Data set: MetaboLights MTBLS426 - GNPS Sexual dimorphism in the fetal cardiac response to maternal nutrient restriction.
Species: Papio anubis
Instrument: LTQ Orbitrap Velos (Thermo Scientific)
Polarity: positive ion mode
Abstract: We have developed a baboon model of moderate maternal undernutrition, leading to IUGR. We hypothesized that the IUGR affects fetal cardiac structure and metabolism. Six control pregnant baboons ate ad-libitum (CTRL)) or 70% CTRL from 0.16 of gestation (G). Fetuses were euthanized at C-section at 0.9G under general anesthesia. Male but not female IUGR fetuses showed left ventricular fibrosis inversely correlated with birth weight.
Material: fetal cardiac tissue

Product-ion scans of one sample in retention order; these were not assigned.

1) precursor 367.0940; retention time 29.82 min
mz = [349.2168, 339.2314, 335.2939, 311.8905, 311.1632, 303.1615, 293.2839, 274.2273, 255.1019, 175.9264, 113.0597]
I = [39, 63, 98, 17, 100, 16, 28, 17, 48, 18, 50]

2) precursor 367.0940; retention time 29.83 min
mz = [350.1726, 349.3305, 340.1947, 339.3095, 335.3177, 330.2953, 325.2702, 311.2333, 309.1214, 307.0615, 282.0869, 255.1114, 207.1032, 193.1699]
I = [16, 88, 27, 10, 100, 6, 6, 59, 94, 29, 6, 6, 8, 9]

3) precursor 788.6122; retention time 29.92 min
mz = [770.7641, 730.7151, 729.7087, 603.6864, 185.1567, 184.0189]
I = [14, 4, 36, 65, 5, 100]

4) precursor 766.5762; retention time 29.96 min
mz = [749.6338, 723.6320, 708.6575, 707.6108, 700.1137, 668.7297, 625.7028, 526.4706, 480.4620, 184.0181]
I = [20, 4, 4, 34, 5, 5, 20, 4, 4, 100]

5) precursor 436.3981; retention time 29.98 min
mz = [419.4445, 393.2734, 391.4529, 376.3252]
I = [100, 6, 23, 8]

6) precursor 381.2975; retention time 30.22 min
mz = [364.4288, 345.4215, 339.3630, 325.3076, 323.2593, 321.2723, 320.2797, 295.3430, 283.2072, 269.1129, 268.2106, 179.1584, 117.1289, 109.1398]
I = [43, 48, 19, 55, 27, 100, 23, 27, 19, 31, 18, 22, 19, 19]

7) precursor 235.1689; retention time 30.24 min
mz = [217.2264, 191.1482, 180.1071, 177.1299, 161.1158, 151.1068, 148.9135, 118.1035, 113.1101]
I = [53, 27, 5, 16, 8, 13, 4, 100, 9]

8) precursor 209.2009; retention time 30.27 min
mz = [191.0732, 168.1326, 167.1283, 99.0017, 89.0406]
I = [100, 16, 28, 8, 5]

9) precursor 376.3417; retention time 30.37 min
mz = [368.4492, 360.2803, 359.3820, 358.0941, 347.4046, 333.2497, 331.2569, 318.9210, 272.0449, 246.1533, 222.9750, 194.0631, 173.1003, 113.0077]
I = [11, 10, 100, 6, 28, 34, 11, 6, 11, 7, 7, 7, 11, 8]

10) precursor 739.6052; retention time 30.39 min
mz = [726.7690, 723.3105, 721.7939, 709.7556, 696.2750, 682.1713, 680.9653, 679.3298, 665.7553, 599.3727, 473.1505, 433.7550, 399.2544, 380.9071]
I = [48, 37, 81, 52, 44, 74, 100, 54, 83, 29, 66, 32, 73, 24]

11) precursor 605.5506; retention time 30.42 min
mz = [597.0199, 588.6120, 587.5945, 575.3560, 568.2770, 551.9265, 547.4678, 532.4442, 530.9371, 529.3794, 475.5338, 426.4390, 349.3944, 265.2618]
I = [21, 25, 100, 34, 36, 27, 21, 28, 28, 26, 24, 23, 22, 74]

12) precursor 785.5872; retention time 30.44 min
mz = [769.5369, 768.7689, 726.6611, 725.4802, 695.4560, 687.6420, 654.2466, 601.5341, 577.5603, 531.3199, 521.1861, 378.6956, 185.0354, 184.0267]
I = [5, 13, 45, 11, 6, 7, 5, 8, 6, 6, 5, 6, 14, 100]
